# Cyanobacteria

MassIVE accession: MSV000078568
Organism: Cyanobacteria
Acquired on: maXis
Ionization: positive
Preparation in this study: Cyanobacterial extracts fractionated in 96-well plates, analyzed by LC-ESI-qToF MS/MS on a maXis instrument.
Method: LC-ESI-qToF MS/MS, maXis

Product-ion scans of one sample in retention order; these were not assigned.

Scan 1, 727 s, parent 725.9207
685.4333	999
686.4371	420
687.4386	111

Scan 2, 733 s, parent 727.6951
226.9536	40
685.4323	999
686.4342	455
687.4396	115
725.4694	54
725.5039	44
725.9727	70

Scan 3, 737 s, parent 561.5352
142.9338	98
249.1880	108
298.9121	106
330.8515	198
448.9442	102
558.4852	999
558.5618	340
559.3841	271
559.4896	822
559.5624	413

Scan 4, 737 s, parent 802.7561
158.9643	120
191.1054	118
226.9505	999
294.9380	175
345.8956	120
362.9258	318
430.9164	145
522.5958	162
634.8666	147
798.7470	118

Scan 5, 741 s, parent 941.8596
158.9634	334
226.9497	999
277.1768	358
362.9282	552
659.3564	439
685.3784	416
686.3695	315
702.8616	338
811.4619	292
812.4671	397

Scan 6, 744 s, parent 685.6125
422.8771	413
442.2924	398
569.8858	465
652.9328	405
653.1921	465
667.4617	413
672.6429	473
681.6777	465
683.4291	999
683.5471	450

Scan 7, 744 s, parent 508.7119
256.3052	612
282.3216	612
296.3454	587
313.8030	637
326.0806	574
371.1609	862
441.2887	712
466.5163	649
487.2231	687
506.5616	999

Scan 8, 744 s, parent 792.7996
226.9476	999
497.3118	482
625.6280	406
721.6123	399
725.5153	558
726.5180	647
757.0356	551
773.7460	386
774.0172	358
790.2708	379

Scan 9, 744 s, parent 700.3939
158.9635	226
226.9506	999
362.9239	173
430.9183	432
498.9014	193
561.3899	208
566.8829	307
696.6510	119
698.3647	127
698.4911	205

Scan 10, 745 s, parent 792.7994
226.9603	678
325.8824	391
336.9313	398
494.5643	531
725.5170	999
726.5185	643
727.5292	475
740.7368	384
757.5531	384
790.4460	419

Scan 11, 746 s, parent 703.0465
158.9622	526
226.9493	999
362.9295	390
430.9127	839
466.5373	157
498.9001	332
688.9356	130
689.4445	165
700.9485	111
701.3978	132

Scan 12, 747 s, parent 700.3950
158.9629	162
226.9504	999
362.9263	261
430.9166	332
498.9006	149
499.9070	125
561.3923	202
562.3821	160
566.8845	565
698.3658	177

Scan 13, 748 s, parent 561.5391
142.9388	999
226.9538	661
330.8427	368
492.9075	358
513.4095	283
513.4952	318
515.2325	293
558.5398	474
559.3777	656
559.5165	711

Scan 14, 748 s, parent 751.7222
226.9483	231
311.2587	228
467.5275	191
495.2901	336
709.3785	999
710.3830	456
711.3808	487
725.5378	207
738.1382	219
747.8610	207

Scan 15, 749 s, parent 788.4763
222.1281	508
226.9524	491
367.1565	517
430.9160	551
498.9009	560
515.3590	500
522.5931	594
716.4236	491
751.9051	551
786.0458	999
